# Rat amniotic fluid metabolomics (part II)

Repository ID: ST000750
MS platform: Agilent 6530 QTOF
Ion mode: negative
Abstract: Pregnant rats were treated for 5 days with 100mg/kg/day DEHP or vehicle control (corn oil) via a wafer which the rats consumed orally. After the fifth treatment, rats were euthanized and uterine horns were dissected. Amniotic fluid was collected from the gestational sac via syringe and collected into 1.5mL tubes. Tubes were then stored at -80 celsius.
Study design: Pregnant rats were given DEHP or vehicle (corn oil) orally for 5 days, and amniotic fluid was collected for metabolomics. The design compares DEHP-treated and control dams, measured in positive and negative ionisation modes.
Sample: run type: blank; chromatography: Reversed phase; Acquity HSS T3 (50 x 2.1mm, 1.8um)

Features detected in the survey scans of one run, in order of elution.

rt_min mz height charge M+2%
0.84 163.970 1.1e4 - -
0.84 129.998 5.4e3 - -
0.84 296.020 4.1e3 1 -
0.84 146.003 3.1e3 - -
0.84 308.055 3.1e3 - -
0.84 480.023 3.0e3 - -
0.84 464.052 2.9e3 - -
0.84 659.049 2.9e3 - -
0.84 502.006 2.2e3 - -
0.84 444.959 1.8e3 - -
0.84 339.958 1.7e3 - -
0.84 294.994 1.6e3 - -
0.84 547.115 1.5e3 - -
0.85 315.005 9.1e3 - -
0.85 185.951 4.9e3 - -
0.85 486.034 2.9e3 - -
0.85 187.950 1.9e3 - -
0.85 372.064 1.8e3 - -
0.85 747.071 1.7e3 - -
0.85 651.090 1.5e3 - -
0.86 410.997 8.9e3 1 -
0.86 112.002 1.0e4 - -
0.86 658.041 6.7e3 - -
0.86 189.976 6.0e3 - -
0.86 665.066 5.6e3 1 -
0.86 112.946 5.2e3 - -
0.86 680.024 1.6e3 - -
0.86 194.952 1.5e3 - -
0.87 116.031 4.0e3 - -
0.87 466.039 3.7e3 1 -
0.87 214.996 3.5e3 - -
0.87 220.969 3.5e3 - -
0.87 233.031 2.7e3 - -
0.87 432.980 2.5e3 - -
0.89 100.987 6.5e3 - -
0.89 350.980 4.9e3 - -
0.89 145.984 2.9e3 - -
0.89 320.020 1.7e3 - -
0.90 341.968 6.4e3 - -
0.90 232.987 2.8e3 - -
0.90 256.979 2.7e3 - -
0.90 392.967 2.6e3 - -
0.90 494.163 1.7e3 - -
0.91 243.018 9.5e3 - -
0.91 115.996 5.1e3 - -
0.91 638.117 4.0e3 - -
0.91 489.060 2.4e3 - -
0.91 258.954 2.3e3 - -
0.91 639.107 1.8e3 1 -
0.91 209.019 1.5e3 - -
0.91 244.017 1.5e3 - -
0.91 346.013 1.1e4 - -
0.91 118.996 9.7e3 1 -
0.91 204.992 5.7e3 - -
0.91 826.441 1.8e3 - -
0.92 514.048 3.2e3 - -
0.92 189.996 2.1e3 - -
0.92 262.971 2.0e3 - -
0.92 455.972 1.8e3 - -
0.93 503.039 1.1e4 1 -
0.93 114.966 1.0e4 - -
0.93 188.007 7.0e3 - -
0.93 795.151 6.9e3 1 -
0.93 160.020 5.7e3 - -
0.93 318.003 5.2e3 - -
0.93 333.051 4.4e3 - -
0.93 519.013 3.3e3 - -
0.93 287.006 2.9e3 - -
0.93 296.020 2.8e3 - -
0.93 579.033 1.6e3 - -
0.94 497.030 5.8e3 1 14
0.94 306.991 5.1e3 1 17
0.94 525.024 3.9e3 - -
0.94 817.133 3.0e3 1 -
0.94 364.998 3.0e3 - -
0.94 811.119 2.8e3 - -
0.94 280.996 1.8e3 - -
0.94 254.941 1.6e3 - -
0.95 346.995 8.8e3 1 -
0.95 257.033 1.7e3 - -
0.96 515.035 5.8e3 1 -
0.96 180.020 5.1e3 - -
0.96 693.063 4.1e3 1 -
0.96 391.007 3.3e3 1 -
0.96 187.959 2.8e3 - -
0.96 294.970 2.5e3 - -
0.96 833.104 2.4e3 1 -
0.96 268.984 2.2e3 - -
0.96 709.034 1.9e3 1 -
0.96 148.001 1.9e3 - -
0.96 444.960 1.9e3 - -
0.96 355.031 1.9e3 - -
0.96 826.083 1.6e3 1 -
0.96 325.000 1.0e4 1 -
0.96 69.001 4.2e3 - -
0.96 533.973 3.7e3 - -
0.96 687.053 3.7e3 1 18
0.96 469.007 2.7e3 - -
0.96 123.975 2.7e3 - -
0.96 197.021 2.5e3 - -
0.96 855.089 2.1e3 1 24
0.96 601.017 1.9e3 - -
0.96 877.076 1.8e3 1 -
0.96 340.969 1.7e3 - -
0.96 985.177 1.6e3 1 -
0.96 185.013 1.5e3 - -
0.97 133.010 5.3e3 - -
0.97 562.986 3.3e3 1 -
0.97 462.991 2.5e3 - -
0.97 168.098 1.5e3 - -
0.98 540.994 4.7e3 1 -
0.98 737.033 4.5e3 1 -
0.98 715.048 3.3e3 1 -
0.98 839.123 2.3e3 1 24
0.98 454.968 2.2e3 - -
0.98 861.104 2.1e3 1 -
0.98 731.023 2.1e3 1 -
0.98 753.009 1.7e3 - -
0.98 702.013 1.6e3 1 -
0.99 372.967 8.4e3 1 -
0.99 623.000 2.7e3 1 -
0.99 202.958 2.6e3 - -
0.99 739.047 1.6e3 1 -
1.00 571.008 7.9e3 1 -
1.00 396.964 4.2e3 - -
1.00 182.974 4.1e3 - -
1.00 564.994 3.3e3 1 -
1.00 586.982 2.1e3 - -
1.00 416.949 1.6e3 - -
1.00 755.021 1.5e3 1 -
1.01 286.930 5.5e3 - -
1.01 226.934 3.8e3 - -
1.01 414.951 3.7e3 - -
1.01 695.076 3.1e3 1 -
1.01 717.061 1.8e3 - -
1.01 224.937 1.1e4 - -
1.01 404.990 8.5e3 1 -
1.01 402.973 5.0e3 - -
1.01 426.973 2.8e3 - -
1.01 557.974 2.3e3 1 -
1.01 595.004 2.3e3 - -
1.01 420.959 1.7e3 - -
1.02 302.992 8.6e3 1 -
1.02 505.058 8.4e3 1 -
1.02 310.929 2.7e3 - -
1.02 161.005 1.8e3 - -
1.02 340.976 1.6e3 - -
1.02 521.024 1.5e3 - -
1.03 248.937 5.6e3 - -
1.03 246.998 5.3e3 - -
1.03 527.040 4.9e3 1 -
1.03 543.010 1.8e3 - -
1.04 128.983 6.8e3 - -
1.04 208.933 3.9e3 - -
1.04 258.961 3.0e3 - -
1.04 270.919 2.2e3 - -
1.05 148.940 5.0e3 - -
1.05 315.011 4.2e3 - -
1.06 180.025 1.1e4 1 -
1.06 410.998 4.0e3 - -
1.06 240.005 2.6e3 - -
1.06 432.979 2.4e3 - -
1.06 243.018 2.0e3 - -
1.06 392.968 2.0e3 - -
1.06 170.968 4.1e3 - -
1.06 176.993 2.3e3 - -
1.09 174.979 1.0e4 - -
1.09 268.044 3.8e3 - -
1.09 336.049 1.8e3 - -
1.10 344.999 5.5e3 - -
1.10 351.020 2.7e3 - -
1.11 329.036 4.4e3 - -
1.11 314.068 3.7e3 - -
1.11 433.017 2.3e3 1 -
1.11 157.012 1.1e4 - -
1.11 146.983 8.9e3 - -
1.11 215.036 2.8e3 - -
1.13 148.981 3.5e3 - -
1.13 341.999 2.9e3 - -
1.14 111.010 2.7e3 - -
1.15 389.052 5.0e3 1 -
1.16 187.995 5.7e3 - -
1.16 495.020 2.9e3 1 -
1.16 308.039 1.5e3 - -
1.16 248.049 3.5e3 - -
1.16 337.020 3.2e3 - -
1.16 288.878 2.0e3 - -
1.16 391.067 1.9e3 - -
1.16 290.875 1.6e3 - -
1.17 196.023 9.8e3 - -
1.17 280.064 8.5e3 - -
1.17 247.986 7.0e3 - -
1.17 164.012 6.0e3 - -
1.17 308.095 2.7e3 - -
1.17 218.064 2.7e3 - -
1.17 430.085 2.5e3 - -
1.17 166.010 2.4e3 - -
1.17 226.013 2.3e3 - -
1.17 347.045 1.9e3 - -
1.17 399.010 1.8e3 - -
1.17 480.055 1.7e3 - -
1.17 298.006 1.7e3 - -
1.17 486.070 1.7e3 1 -
1.17 502.041 1.5e3 - -
1.18 331.091 2.3e3 1 -
1.19 133.050 3.5e3 - -
1.21 293.086 2.6e3 - -
1.22 115.004 3.1e3 - -
1.22 215.035 2.9e3 - -
1.23 88.041 3.2e3 - -
1.23 242.064 2.0e3 - -
1.23 374.119 1.6e3 - -
1.24 160.061 6.4e3 - -
1.24 96.965 3.6e3 - -
1.24 155.014 3.1e3 - -
1.24 218.994 1.9e3 - -
1.25 208.976 4.2e3 - -
1.25 404.128 2.0e3 - -
1.26 329.039 3.0e3 - -
1.26 269.058 1.6e3 - -
1.28 248.053 9.1e3 1 -
1.28 236.971 3.1e3 - -
1.28 300.017 2.7e3 - -
1.28 188.053 1.9e3 - -
1.28 316.039 1.8e3 - -
1.29 383.122 1.0e4 1 5
1.29 174.977 7.5e3 - -
1.29 229.033 5.4e3 - -
1.29 257.030 4.9e3 - -
1.29 185.007 3.5e3 - -
1.29 320.074 3.5e3 - -
1.29 300.014 2.8e3 - -
1.29 236.969 2.5e3 - -
1.29 384.123 2.5e3 - -
1.29 441.081 2.4e3 - -
1.29 217.034 1.9e3 - -
1.29 405.107 1.8e3 - -
1.30 73.030 8.4e3 - -
1.30 238.025 7.2e3 1 40
1.30 216.042 4.3e3 - -
1.30 176.975 2.6e3 - -
1.30 99.009 1.8e3 - -
1.31 216.045 3.4e3 - -
1.31 421.102 1.6e3 - -
1.31 360.068 1.6e3 - -
1.32 219.080 4.1e3 - -
1.32 463.150 3.6e3 1 12
1.32 306.093 2.2e3 - -
1.33 113.022 4.1e3 - -
1.33 222.990 3.2e3 - -
1.34 347.109 5.6e3 1 -
1.34 260.028 5.3e3 - -
1.34 199.071 2.7e3 - -
1.34 311.047 1.8e3 - -
1.35 357.052 2.0e3 - -
1.36 329.035 2.3e3 - -
1.36 283.040 2.0e3 - -
1.36 342.008 1.7e3 - -
1.36 161.044 7.9e3 - -
1.36 201.044 4.7e3 - -
1.37 351.021 1.7e3 - -
1.38 162.839 2.4e3 - -
1.38 164.945 2.1e3 - -
1.39 187.003 2.6e3 - -
1.39 187.040 1.9e3 - -
1.41 263.025 1.7e3 - -
1.42 160.842 2.4e3 - -
1.44 133.050 5.1e3 - -
1.45 269.086 2.0e3 - -
1.46 154.920 2.1e3 - -
1.46 258.047 4.4e3 - -
1.46 88.041 3.1e3 - -
1.46 233.025 2.3e3 - -
1.46 190.042 2.2e3 - -
1.47 177.034 7.7e3 1 -
1.47 231.134 6.7e3 1 -
1.47 389.186 4.3e3 1 -
1.47 226.074 3.6e3 - -
1.47 266.062 2.4e3 - -
1.47 250.026 2.2e3 - -
1.47 255.961 2.2e3 - -
1.47 508.052 2.0e3 - -
1.47 375.170 1.5e3 - -
1.48 547.330 9.7e3 1 8
1.48 338.181 5.5e3 1 -
1.48 462.240 5.2e3 - -
1.48 258.045 4.5e3 - -
1.48 179.055 3.9e3 - -
1.48 303.052 3.1e3 - -
1.48 576.283 2.7e3 1 -
1.48 239.022 2.6e3 - -
1.48 311.134 2.5e3 - -
1.48 351.148 1.8e3 - -
1.48 225.062 1.8e3 - -
1.48 318.083 1.8e3 - -
1.48 214.070 1.5e3 - -
1.49 245.062 6.5e3 - -
1.49 120.013 3.8e3 - -
1.49 242.100 3.4e3 - -
1.49 297.118 2.9e3 - -
1.49 257.082 2.0e3 - -
1.49 213.009 1.5e3 - -
1.50 260.046 3.4e3 - -
1.50 315.052 1.5e3 - -
1.51 174.077 1.6e3 - -
1.51 217.031 4.8e3 - -
1.51 258.143 2.2e3 - -
1.51 145.055 1.6e3 - -
1.52 218.997 2.5e3 - -
1.53 309.087 1.9e3 - -
1.54 351.074 1.6e3 - -
1.55 304.091 2.3e3 - -
1.55 342.001 1.9e3 - -
1.56 283.162 3.7e3 1 -
1.56 222.044 3.4e3 - -
1.56 201.053 3.2e3 - -
1.56 318.086 2.5e3 - -
1.56 345.134 2.4e3 - -
1.56 128.047 2.0e3 - -
1.56 324.101 1.9e3 - -
1.56 305.053 1.5e3 - -
1.56 147.065 4.5e3 - -
1.56 149.043 3.5e3 - -
1.56 310.150 2.2e3 - -
1.57 256.116 5.7e3 - -
1.57 283.102 2.5e3 - -
1.57 230.059 1.7e3 - -
1.59 162.994 5.2e3 - -
1.59 161.040 3.8e3 - -
1.60 160.999 1.0e4 - -
1.60 247.040 3.9e3 - -
1.60 297.056 1.5e3 - -
1.62 199.072 2.6e3 - -
1.63 163.985 2.3e3 - -
1.64 144.066 2.6e3 - -
1.64 329.032 1.6e3 - -
1.65 208.972 2.6e3 - -
1.66 128.053 2.7e3 - -
1.67 201.042 3.2e3 - -
1.67 218.991 2.8e3 - -
1.67 164.944 2.7e3 - -
1.67 154.998 2.2e3 - -
1.68 187.028 4.9e3 - -
1.68 189.025 1.6e3 - -
1.69 111.009 1.7e3 - -
1.69 142.050 1.6e3 - -
1.73 288.017 2.0e3 - -
1.74 222.988 4.8e3 - -
1.74 232.998 3.0e3 - -
1.75 104.043 2.0e3 - -
1.76 219.077 1.7e3 - -
1.77 264.090 4.4e3 1 -
1.77 129.020 3.5e3 - -
1.77 327.091 2.9e3 - -
1.77 348.046 2.1e3 - -
1.77 354.060 1.6e3 - -
1.78 345.000 3.5e3 - -
1.78 341.992 1.6e3 - -
1.81 303.050 2.9e3 - -
1.81 450.105 1.5e3 - -
1.81 328.088 1.5e3 - -
1.82 428.123 2.9e3 - -
1.82 296.018 4.3e3 1 -
1.82 345.071 4.0e3 - -
1.82 285.916 3.9e3 - -
1.82 287.914 3.3e3 - -
1.82 340.106 2.4e3 1 -
1.82 285.986 2.4e3 - -
1.83 279.992 6.8e3 - -
1.83 290.002 5.2e3 - -
1.83 536.065 3.4e3 - -
1.83 219.000 2.6e3 - -
1.84 312.102 8.2e3 - -
1.84 219.999 7.0e3 - -
1.84 411.057 5.4e3 1 -
1.84 198.018 4.6e3 1 -
1.84 401.036 3.7e3 - -
1.84 395.019 2.5e3 - -
1.84 520.093 2.5e3 1 -
1.84 250.074 2.3e3 - -
1.84 463.020 2.2e3 - -
1.84 403.031 2.0e3 - -
1.84 365.075 1.8e3 - -
1.84 359.051 1.6e3 - -
1.85 410.992 7.6e3 - -
1.85 344.074 7.1e3 - -
1.85 256.032 4.4e3 - -
1.85 526.109 4.3e3 - -
1.85 405.047 3.8e3 - -
1.85 412.990 3.6e3 1 27
1.85 258.023 2.1e3 - -
1.85 538.057 1.5e3 - -
1.87 272.057 6.5e3 - -
1.87 357.991 1.5e3 - -
1.91 247.038 1.7e3 - -
1.92 157.012 7.3e3 1 -
1.93 313.066 4.1e3 - -
1.93 181.036 3.0e3 - -
1.94 205.984 1.6e3 - -
1.95 208.970 2.3e3 - -
